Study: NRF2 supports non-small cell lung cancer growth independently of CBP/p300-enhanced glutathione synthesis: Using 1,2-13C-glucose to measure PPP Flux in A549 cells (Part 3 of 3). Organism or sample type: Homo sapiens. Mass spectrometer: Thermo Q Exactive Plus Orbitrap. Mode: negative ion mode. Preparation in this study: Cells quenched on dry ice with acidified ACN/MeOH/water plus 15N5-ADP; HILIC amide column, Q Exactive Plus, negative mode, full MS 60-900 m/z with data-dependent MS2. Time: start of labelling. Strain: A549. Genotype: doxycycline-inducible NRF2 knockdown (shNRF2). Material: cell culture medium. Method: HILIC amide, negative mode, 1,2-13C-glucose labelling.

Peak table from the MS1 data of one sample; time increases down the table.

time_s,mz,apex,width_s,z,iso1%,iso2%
51,294.063,7.7e4,3,-,-,-
51,276.033,7.6e4,2,-,-,-
52,187.006,5.4e5,3,-,-,-
52,169.833,3.8e5,8,-,-,-
52,319.231,1.9e5,3,-,-,-
52,135.894,1.8e5,4,-,-,-
52,68.013,1.4e5,3,-,-,-
52,194.988,1.1e5,5,-,-,-
52,188.985,1.1e5,2,-,-,-
52,128.045,1.0e5,5,-,-,-
52,293.143,1.0e5,3,-,-,-
52,273.017,9.8e4,4,-,-,-
52,309.153,9.5e4,3,-,-,-
52,337.029,7.4e4,4,-,-,-
52,127.000,8.5e5,2,-,-,-
52,172.991,1.8e5,3,-,-,-
52,279.127,1.6e5,3,-,-,-
52,305.023,1.4e5,4,-,-,-
52,96.959,1.3e5,4,-,-,-
52,291.007,1.2e5,4,-,-,-
52,215.002,8.1e4,2,-,-,-
52,119.034,1.7e6,31,-,-,-
52,213.982,1.9e5,41,-,-,-
52,341.161,1.0e5,3,-,-,-
52,226.995,7.8e4,4,-,-,-
53,305.216,2.0e5,3,-,-,-
53,601.533,1.7e5,4,1,33,-
53,291.200,1.4e5,3,-,-,-
53,183.004,9.9e4,4,-,-,-
53,283.137,8.7e4,2,-,-,-
53,100.932,4.0e5,3,-,-,-
53,158.975,3.2e5,2,-,-,-
53,61.019,1.6e5,3,-,-,-
53,162.981,9.7e4,3,-,-,-
53,275.169,9.4e4,3,-,-,-
53,277.184,9.1e4,3,-,-,-
53,182.009,8.3e4,3,-,-,-
53,79.956,8.3e4,2,-,-,-
53,115.920,8.1e4,5,-,-,-
53,604.851,7.6e4,3,-,-,-
53,170.832,7.5e4,5,-,-,-
53,248.846,5.2e5,4,-,-,-
53,321.174,3.2e5,2,-,-,-
53,248.998,1.1e5,5,-,-,-
53,146.986,9.4e4,3,-,-,-
53,213.015,8.4e4,3,-,-,-
53,341.179,8.1e4,2,-,-,-
53,307.158,8.1e4,3,-,-,-
53,168.835,7.5e4,4,-,-,-
53,259.001,7.4e4,6,-,-,-
53,250.145,4.5e5,3,-,-,-
53,281.143,1.6e5,2,-,-,-
53,248.952,1.3e5,6,-,-,-
54,519.406,3.6e5,3,1,33,-
54,377.282,1.5e5,3,-,-,-
54,165.022,1.3e5,10,-,-,-
54,447.134,1.0e5,2,-,-,-
54,545.457,9.9e4,3,-,-,-
54,281.983,8.6e4,6,-,-,-
54,529.463,1.0e6,3,1,39,8
54,565.348,3.7e5,4,-,-,-
54,192.883,3.6e5,4,-,-,-
54,137.966,1.7e5,4,-,-,-
54,61.019,1.7e5,1,-,-,-
54,392.846,1.6e5,8,-,-,-
54,178.880,8.1e4,1,-,-,-
54,301.051,7.6e4,6,-,-,-
54,369.878,7.5e4,2,-,-,-
54,489.395,1.8e5,3,-,-,-
54,605.479,1.7e5,2,-,-,-
54,209.004,1.0e5,4,-,-,-
54,543.441,8.2e4,2,-,-,-
54,413.854,8.2e4,3,-,-,-
54,699.132,7.8e4,2,-,-,-
54,346.260,7.8e4,17,-,-,-
54,558.947,7.7e4,2,-,-,-
55,564.344,1.1e6,3,-,-,-
55,479.374,5.4e5,3,-,-,-
55,376.286,3.7e5,2,-,-,-
55,146.907,3.1e5,4,-,-,-
55,533.421,2.8e5,2,-,-,-
55,349.251,2.3e5,3,-,-,-
55,698.287,2.0e5,4,1,55,-
55,346.177,1.9e5,3,-,-,-
55,655.159,1.9e5,2,-,-,-
55,280.945,1.9e5,3,-,-,-
55,678.297,1.6e5,3,-,-,-
55,516.406,1.6e5,2,-,-,-
55,87.007,1.4e5,25,-,-,-
55,395.389,1.1e5,2,-,-,-
55,107.035,1.1e5,1,-,-,-
55,77.258,1.1e5,2,-,-,-
55,409.405,9.7e4,2,-,-,-
55,577.447,7.9e4,2,-,-,-
55,327.164,7.6e4,2,-,-,-
55,415.853,7.5e4,2,-,-,-
55,341.306,1.3e6,3,1,21,-
55,249.100,5.4e5,6,-,-,-
55,681.297,3.8e5,2,1,31,-
55,190.883,3.8e5,4,-,-,-
